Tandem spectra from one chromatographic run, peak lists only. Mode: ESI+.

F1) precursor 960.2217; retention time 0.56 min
# 质荷比;相对强度
339.187;601
340.186;140
341.198;364
342.204;83
343.216;44
357.197;75
622.023;48
644.012;999
645.012;144

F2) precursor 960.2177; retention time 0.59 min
# 质荷比;相对强度
339.185;627
340.188;165
341.201;350
342.195;49
357.195;115
358.204;82
644.013;999
645.015;140

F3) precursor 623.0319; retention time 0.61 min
# 质荷比;相对强度
289.931;55
331.944;88
351.951;64
393.964;177
413.971;132
415.967;104
455.983;168
457.979;55
475.990;193
477.985;328
540.004;852
541.006;95
558.014;273
623.032;999

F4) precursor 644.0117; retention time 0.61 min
# 质荷比;相对强度
336.940;38
540.007;56
582.013;52
602.021;264
603.025;80
622.023;60
644.012;999

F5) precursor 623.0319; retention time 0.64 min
# 质荷比;相对强度
289.931;52
331.944;99
351.950;66
393.964;182
413.970;115
415.965;108
455.983;165
457.979;47
475.989;182
477.985;300
540.004;825
541.008;82
558.014;248
623.031;999

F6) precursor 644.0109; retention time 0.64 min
# 质荷比;相对强度
158.944;46
298.987;42
327.218;58
341.205;51
601.956;42
602.021;295
622.029;65
644.011;999

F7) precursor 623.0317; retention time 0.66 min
# 质荷比;相对强度
289.933;59
331.944;107
351.950;78
393.963;203
413.971;129
415.967;121
455.983;167
457.979;61
475.989;191
477.985;331
540.004;829
541.008;90
558.015;263
623.032;999

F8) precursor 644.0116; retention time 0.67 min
# 质荷比;相对强度
327.220;99
602.028;335
603.021;51
622.025;62
644.010;999

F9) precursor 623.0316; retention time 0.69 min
# 质荷比;相对强度
289.931;57
331.944;94
351.951;74
393.963;170
413.971;111
415.966;115
455.982;153
457.980;51
475.990;189
477.985;314
540.004;866
541.006;94
558.015;276
623.032;999

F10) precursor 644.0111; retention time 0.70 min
# 质荷比;相对强度
158.944;70
325.200;62
327.174;53
327.223;44
504.888;41
519.996;49
582.014;49
602.023;502
637.974;43
640.998;40
644.010;999

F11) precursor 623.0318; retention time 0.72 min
# 质荷比;相对强度
289.931;59
331.944;100
351.952;64
393.964;182
413.971;120
415.966;110
455.983;161
457.979;48
475.990;176
477.985;320
540.003;849
541.006;94
558.015;260
623.031;999

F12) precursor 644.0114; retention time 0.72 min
# 质荷比;相对强度
309.985;50
327.228;76
343.195;48
391.015;49
455.994;55
539.998;67
542.006;50
582.012;85
602.021;355
603.029;90
622.020;124
633.103;48
644.010;999

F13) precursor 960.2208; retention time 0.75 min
# 质荷比;相对强度
339.182;584
340.186;115
341.199;420
342.202;117
343.208;47
357.197;109
358.199;57
622.030;42
644.012;999
645.016;180

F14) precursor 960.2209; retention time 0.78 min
# 质荷比;相对强度
339.183;577
340.185;121
341.200;333
342.201;79
357.195;61
644.013;999
645.022;113

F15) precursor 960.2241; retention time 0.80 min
# 质荷比;相对强度
339.182;508
340.188;113
341.201;327
343.220;68
357.194;117
358.199;61
644.013;999
645.011;201
646.022;46

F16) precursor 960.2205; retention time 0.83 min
# 质荷比;相对强度
339.184;736
340.188;139
341.198;550
342.202;123
343.217;122
357.194;113
622.020;54
644.012;999
645.019;248

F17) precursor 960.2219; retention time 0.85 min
# 质荷比;相对强度
339.183;734
340.186;130
341.195;393
342.200;91
343.214;79
355.061;41
357.200;55
644.011;999
645.015;151

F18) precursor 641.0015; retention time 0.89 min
# 质荷比;相对强度
325.212;104
339.193;129
366.856;101
540.004;140
602.023;999
603.033;205
622.041;220
641.002;101

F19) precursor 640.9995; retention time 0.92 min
# 质荷比;相对强度
316.892;86
325.200;206
341.196;88
430.925;72
518.000;74
602.025;999
603.030;208
641.009;87

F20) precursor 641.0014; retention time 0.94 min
# 质荷比;相对强度
298.869;81
500.020;98
582.021;145
583.012;83
602.022;999
603.036;122

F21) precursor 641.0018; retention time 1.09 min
# 质荷比;相对强度
220.227;148
393.959;144
494.407;138
521.115;142
529.275;152
582.013;245
602.025;999
603.032;362
622.020;185
637.982;189

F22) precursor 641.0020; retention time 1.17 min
# 质荷比;相对强度
325.158;112
341.188;146
518.041;152
519.947;154
540.850;122
582.016;223
602.019;999

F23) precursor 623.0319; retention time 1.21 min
# 质荷比;相对强度
289.931;60
331.944;92
351.952;72
393.964;163
413.971;111
415.966;111
455.983;160
457.977;50
475.990;170
477.985;319
540.004;791
541.007;87
558.014;254
623.032;999

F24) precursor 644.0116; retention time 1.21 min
# 质荷比;相对强度
328.220;47
329.181;38
448.821;43
480.782;70
602.025;215
622.025;77
644.010;999

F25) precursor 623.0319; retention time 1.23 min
# 质荷比;相对强度
289.932;53
331.945;99
351.951;73
393.963;171
413.970;126
415.967;119
455.982;164
457.980;45
475.990;180
477.985;335
540.004;854
541.006;89
558.015;288
623.032;999

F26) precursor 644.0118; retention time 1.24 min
# 质荷比;相对强度
339.187;73
448.862;46
565.865;58
602.019;310
603.019;58
639.978;54
644.010;999

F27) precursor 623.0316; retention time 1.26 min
# 质荷比;相对强度
289.931;46
331.943;102
351.952;73
393.964;182
413.971;120
415.967;120
455.983;176
457.978;55
475.988;208
477.985;316
540.004;876
541.006;99
558.015;287
623.031;999

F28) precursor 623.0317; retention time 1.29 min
# 质荷比;相对强度
289.932;56
331.945;99
351.949;66
393.964;216
413.971;106
415.966;109
455.983;175
457.978;49
475.990;189
477.985;319
540.004;854
541.006;101
558.016;271
623.032;999

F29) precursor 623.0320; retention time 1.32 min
# 质荷比;相对强度
289.932;61
331.944;100
351.952;75
393.964;188
413.971;126
415.966;129
455.983;156
457.979;51
475.989;186
477.985;340
540.004;858
541.005;92
558.015;272
623.032;999

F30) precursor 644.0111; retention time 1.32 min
# 质荷比;相对强度
138.895;45
270.907;70
325.203;52
327.181;59
327.223;111
455.988;43
601.952;46
602.022;257
603.022;102
622.023;91
640.990;50
644.011;999

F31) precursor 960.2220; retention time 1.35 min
# 质荷比;相对强度
339.184;503
340.184;133
341.202;305
342.201;43
357.195;92
622.035;42
644.011;999
645.015;95

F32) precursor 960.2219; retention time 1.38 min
# 质荷比;相对强度
339.184;536
340.188;133
341.200;305
342.200;52
357.192;84
644.010;999
645.013;97

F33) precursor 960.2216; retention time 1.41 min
# 质荷比;相对强度
339.182;603
340.184;179
341.198;470
342.208;44
343.209;42
357.193;53
644.009;999
645.017;194

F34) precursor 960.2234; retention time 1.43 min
# 质荷比;相对强度
339.183;715
340.187;185
341.199;339
342.205;105
357.193;125
622.034;55
644.012;999
645.013;131

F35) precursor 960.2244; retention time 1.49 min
# 质荷比;相对强度
339.182;585
339.275;40
340.187;101
341.199;334
342.210;83
343.217;79
357.197;128
358.198;43
622.027;55
644.010;999
645.015;192

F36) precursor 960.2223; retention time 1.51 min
# 质荷比;相对强度
339.183;559
340.185;140
341.199;315
644.009;999
645.015;109

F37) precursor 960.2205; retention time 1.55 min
# 质荷比;相对强度
339.185;653
340.186;247
341.199;372
342.203;54
357.193;121
644.010;999
645.019;185

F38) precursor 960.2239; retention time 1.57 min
# 质荷比;相对强度
339.184;528
340.185;112
341.196;412
342.205;81
343.212;67
357.195;166
644.013;999
645.013;135

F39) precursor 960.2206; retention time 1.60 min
# 质荷比;相对强度
337.169;52
339.184;563
340.187;162
341.199;320
342.205;72
343.212;70
357.196;106
644.010;999
645.013;128

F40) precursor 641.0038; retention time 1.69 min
# 质荷比;相对强度
325.204;145
341.201;254
540.014;205
602.028;999
622.027;341

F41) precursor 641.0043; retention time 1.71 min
# 质荷比;相对强度
341.202;162
427.209;142
539.992;94
556.170;94
582.015;105
602.022;999
603.048;118
604.033;95
622.031;111
640.999;122

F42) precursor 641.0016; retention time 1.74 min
# 质荷比;相对强度
266.873;93
323.192;213
326.201;99
327.216;124
602.020;999
603.019;207
622.021;176
641.002;115

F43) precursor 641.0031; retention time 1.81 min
# 质荷比;相对强度
341.198;143
602.023;999
603.020;303
640.995;196

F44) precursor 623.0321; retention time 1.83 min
# 质荷比;相对强度
289.931;61
331.943;103
351.951;79
393.963;204
413.970;126
415.967;116
455.982;162
457.980;61
475.990;178
477.986;338
540.005;922
541.007;91
558.016;284
623.032;999

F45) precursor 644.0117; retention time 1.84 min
# 质荷比;相对强度
327.219;84
354.011;42
562.013;53
602.021;357
603.031;181
644.013;999

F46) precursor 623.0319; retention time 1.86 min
# 质荷比;相对强度
289.932;67
331.944;107
351.951;82
393.964;202
413.970;130
415.966;118
455.983;176
457.981;50
475.990;213
477.985;345
540.004;914
541.007;97
558.015;300
623.032;999

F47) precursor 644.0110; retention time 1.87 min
# 质荷比;相对强度
550.403;66
562.013;49
602.020;320
603.005;57
622.025;112
644.006;999

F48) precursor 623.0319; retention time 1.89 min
# 质荷比;相对强度
289.932;58
331.944;92
351.951;73
393.963;168
413.971;117
415.967;113
455.983;161
457.979;55
475.989;190
477.985;329
540.004;826
541.006;90
558.016;265
623.032;999

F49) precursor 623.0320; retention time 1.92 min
# 质荷比;相对强度
289.930;70
331.944;101
351.952;76
393.964;185
413.971;138
415.966;125
455.983;174
457.979;49
475.990;194
477.985;320
540.004;854
541.006;96
558.015;268
623.032;999

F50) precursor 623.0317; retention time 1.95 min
# 质荷比;相对强度
289.931;54
331.944;109
351.951;80
393.963;194
413.970;125
415.966;111
455.983;173
457.978;45
475.990;201
477.986;337
540.004;894
541.006;93
558.015;282
623.032;999

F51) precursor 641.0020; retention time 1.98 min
# 质荷比;相对强度
318.920;117
325.206;185
327.215;123
339.187;108
340.193;125
518.003;130
540.007;96
602.021;999
603.024;139

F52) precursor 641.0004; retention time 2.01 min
# 质荷比;相对强度
200.933;93
214.903;102
325.204;116
367.253;92
446.936;91
459.162;97
532.107;96
542.003;93
602.022;999
622.021;140
638.146;142
640.996;143

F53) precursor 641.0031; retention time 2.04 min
# 质荷比;相对强度
188.895;86
323.182;112
325.213;133
490.960;108
602.023;999
603.036;145
641.004;107

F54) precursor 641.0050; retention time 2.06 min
# 质荷比;相对强度
323.189;98
327.222;101
339.182;87
428.811;101
498.871;90
518.001;115
533.037;90
602.028;999
603.025;146
623.034;119

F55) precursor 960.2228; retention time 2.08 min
# 质荷比;相对强度
339.184;861
340.186;136
341.198;484
342.209;95
343.217;80
357.193;122
622.031;60
644.012;999
645.015;161

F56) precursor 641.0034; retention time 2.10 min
# 质荷比;相对强度
325.194;175
339.184;292
341.196;217
380.386;138
519.026;152
536.866;152
602.022;999
603.036;211
640.999;177

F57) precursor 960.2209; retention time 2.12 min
# 质荷比;相对强度
339.183;671
340.189;136
341.198;425
342.203;79
343.216;86
357.197;77
622.035;53
644.012;999
645.008;115

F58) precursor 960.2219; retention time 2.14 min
# 质荷比;相对强度
158.942;51
339.184;467
340.188;116
341.201;328
342.203;88
357.195;49
358.199;49
622.025;69
644.010;999
645.009;196
646.007;47

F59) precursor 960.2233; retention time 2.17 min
# 质荷比;相对强度
339.182;396
340.187;106
341.198;243
342.206;74
343.216;61
357.195;121
358.198;52
644.011;999
645.013;77

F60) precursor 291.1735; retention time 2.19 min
# 质荷比;相对强度
98.959;44
103.027;103
105.043;999
106.049;105
115.937;41
185.091;45
187.102;87
291.173;904

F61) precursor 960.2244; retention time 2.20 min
# 质荷比;相对强度
158.941;49
337.178;51
339.184;607
339.277;46
340.190;160
341.201;327
342.201;67
357.195;150
358.199;45
622.028;54
644.012;999
645.014;88

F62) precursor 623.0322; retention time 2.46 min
# 质荷比;相对强度
289.931;52
331.944;87
351.951;76
393.964;211
413.971;121
415.966;101
455.982;182
457.979;56
475.990;185
477.986;306
540.004;834
541.007;87
558.015;265
623.032;999

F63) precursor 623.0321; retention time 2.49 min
# 质荷比;相对强度
289.932;61
331.944;108
351.951;68
393.963;206
413.971;133
415.965;121
455.984;165
457.980;61
475.990;206
477.986;349
540.003;899
541.006;94
558.015;301
623.032;999

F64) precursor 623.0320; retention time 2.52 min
# 质荷比;相对强度
289.931;50
331.944;111
351.951;66
393.964;168
413.971;119
415.967;113
455.982;149
457.979;61
475.989;172
477.985;300
540.004;864
541.006;89
558.015;279
623.032;999

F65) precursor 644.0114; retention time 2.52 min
# 质荷比;相对强度
347.998;52
602.024;197
622.037;79
644.012;999

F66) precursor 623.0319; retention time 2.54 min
# 质荷比;相对强度
289.931;57
331.945;111
351.952;72
393.964;174
413.969;107
415.966;100
455.983;148
457.978;45
475.989;181
477.986;313
540.004;829
541.005;104
558.015;255
623.032;999

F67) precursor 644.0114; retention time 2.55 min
# 质荷比;相对强度
415.801;57
482.863;51
582.018;68
602.015;230
603.017;72
622.024;64
644.010;999

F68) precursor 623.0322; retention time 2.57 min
# 质荷比;相对强度
289.931;44
331.944;93
351.950;59
393.964;168
413.971;111
415.966;114
455.982;172
457.979;48
475.989;175
477.985;304
540.004;810
541.006;102
558.016;260
623.032;999

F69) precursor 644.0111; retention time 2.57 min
# 质荷比;相对强度
257.005;52
325.212;72
327.188;57
341.204;50
431.504;51
443.972;59
506.934;54
518.027;72
521.996;54
602.020;279
622.020;67
644.013;999

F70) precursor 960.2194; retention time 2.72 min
# 质荷比;相对强度
158.944;41
339.182;595
340.188;172
341.199;387
342.202;56
357.195;113
622.031;49
644.011;999
645.006;134

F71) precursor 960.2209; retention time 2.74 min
# 质荷比;相对强度
158.941;52
339.182;664
340.188;143
341.199;475
343.216;51
357.192;123
622.028;95
644.012;999
645.015;150

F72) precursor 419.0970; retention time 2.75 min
# 质荷比;相对强度
236.069;179
242.140;389
277.133;227
278.117;667
279.127;160
280.116;216
284.164;236
301.191;999
302.194;259
320.142;321
337.168;908
338.175;226
339.167;400
419.094;156

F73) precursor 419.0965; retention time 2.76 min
# 质荷比;相对强度
236.067;188
241.153;171
242.139;291
277.130;121
278.119;559
280.113;192
284.163;271
301.192;999
302.196;183
320.145;298
337.170;805
338.174;215
339.168;236
419.094;116

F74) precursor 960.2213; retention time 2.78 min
# 质荷比;相对强度
339.185;765
340.191;103
341.199;285
342.202;45
357.197;92
622.027;64
644.012;999
645.011;153

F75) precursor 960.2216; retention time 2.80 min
# 质荷比;相对强度
339.184;448
340.185;72
341.199;397
342.199;48
343.213;52
357.197;135
358.201;41
622.030;43
644.012;999
645.014;169

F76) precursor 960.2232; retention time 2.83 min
# 质荷比;相对强度
158.943;77
339.183;579
340.183;94
341.199;363
342.195;54
357.198;152
644.011;999
645.012;71

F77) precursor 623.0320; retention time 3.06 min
# 质荷比;相对强度
289.931;53
331.944;82
351.952;71
393.964;177
413.971;100
415.967;108
455.984;166
457.980;46
475.991;175
477.985;321
540.005;814
541.004;87
558.015;261
623.033;999

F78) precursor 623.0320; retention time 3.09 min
# 质荷比;相对强度
289.931;51
331.944;91
351.950;78
393.965;172
413.971;107
415.967;113
455.983;142
457.978;47
475.990;172
477.986;290
540.003;773
541.007;85
558.015;269
623.031;999

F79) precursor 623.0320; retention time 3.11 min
# 质荷比;相对强度
289.931;54
331.945;102
351.951;67
393.963;194
413.970;113
415.967;119
455.983;160
457.979;53
475.989;177
477.985;302
540.004;852
541.007;109
558.015;286
623.031;999

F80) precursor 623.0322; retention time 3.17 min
# 质荷比;相对强度
289.931;53
331.944;104
351.951;79
393.964;201
413.972;120
415.966;119
455.982;161
457.976;62
475.989;198
477.986;331
540.004;890
541.008;72
558.015;273
623.032;999

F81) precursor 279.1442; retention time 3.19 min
# 质荷比;相对强度
84.931;100
170.945;69
193.101;999
194.106;59
207.090;63
233.120;64
279.143;868

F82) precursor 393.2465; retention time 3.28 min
# 质荷比;相对强度
100.084;907
101.088;82
123.056;56
138.067;287
154.101;233
170.097;552
171.099;64
186.130;79
188.034;999
189.038;146
199.163;61
205.062;194
206.066;52
260.150;54

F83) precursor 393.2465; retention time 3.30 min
# 质荷比;相对强度
100.085;878
101.088;74
123.054;46
138.068;234
154.102;199
170.098;550
186.130;177
188.034;999
189.038;155
190.029;59
205.062;150
260.150;42

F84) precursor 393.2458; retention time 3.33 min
# 质荷比;相对强度
100.084;999
123.058;89
136.951;69
138.069;252
139.071;86
154.101;284
170.096;625
186.130;197
188.035;934
189.041;97
198.926;60
205.061;267
214.124;64
227.160;125

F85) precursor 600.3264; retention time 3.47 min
# 质荷比;相对强度
70.033;146
120.055;126
140.083;999
141.088;117
150.069;608
168.082;840
178.066;121
223.128;113
251.123;159
325.144;128
436.238;176
438.247;145
507.767;116
526.789;194

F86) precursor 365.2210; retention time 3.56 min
# 质荷比;相对强度
105.042;94
123.091;82
157.075;58
161.112;58
185.108;57
188.903;60
206.912;63
278.937;56
284.883;65
323.171;58
363.211;203
365.222;999

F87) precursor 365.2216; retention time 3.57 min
# 质荷比;相对强度
119.062;106
130.980;70
133.075;55
145.079;53
188.901;191
206.913;97
216.049;63
224.927;107
227.042;53
238.893;54
323.169;140
363.205;82
363.245;82
365.222;999

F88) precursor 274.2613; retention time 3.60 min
# 质荷比;相对强度
70.034;27
84.930;29
88.046;87
98.956;26
99.961;51
102.063;54
106.059;117
107.061;25
137.035;38
140.892;24
158.903;22
212.931;23
256.250;133
274.262;999

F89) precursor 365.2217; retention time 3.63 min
# 质荷比;相对强度
91.026;81
121.041;71
133.077;61
144.079;84
145.077;61
146.059;194
147.097;67
188.899;240
206.912;92
224.919;60
323.173;131
363.204;125
363.239;153
365.222;999

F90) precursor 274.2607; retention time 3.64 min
# 质荷比;相对强度
70.032;33
81.037;36
84.934;37
88.047;85
99.959;53
102.063;98
106.059;94
149.074;27
188.946;40
208.187;30
230.234;78
256.250;192
257.251;52
274.261;999

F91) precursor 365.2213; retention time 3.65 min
# 质荷比;相对强度
105.044;33
111.017;37
128.044;29
137.034;24
144.078;36
146.058;166
147.062;32
147.094;39
188.899;36
190.840;24
228.921;26
281.130;26
323.170;141
365.222;999

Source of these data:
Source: Cyanobacteria
Instrument: maXis
Method: C18 reversed phase, ESI, maXis Q-TOF
Dataset: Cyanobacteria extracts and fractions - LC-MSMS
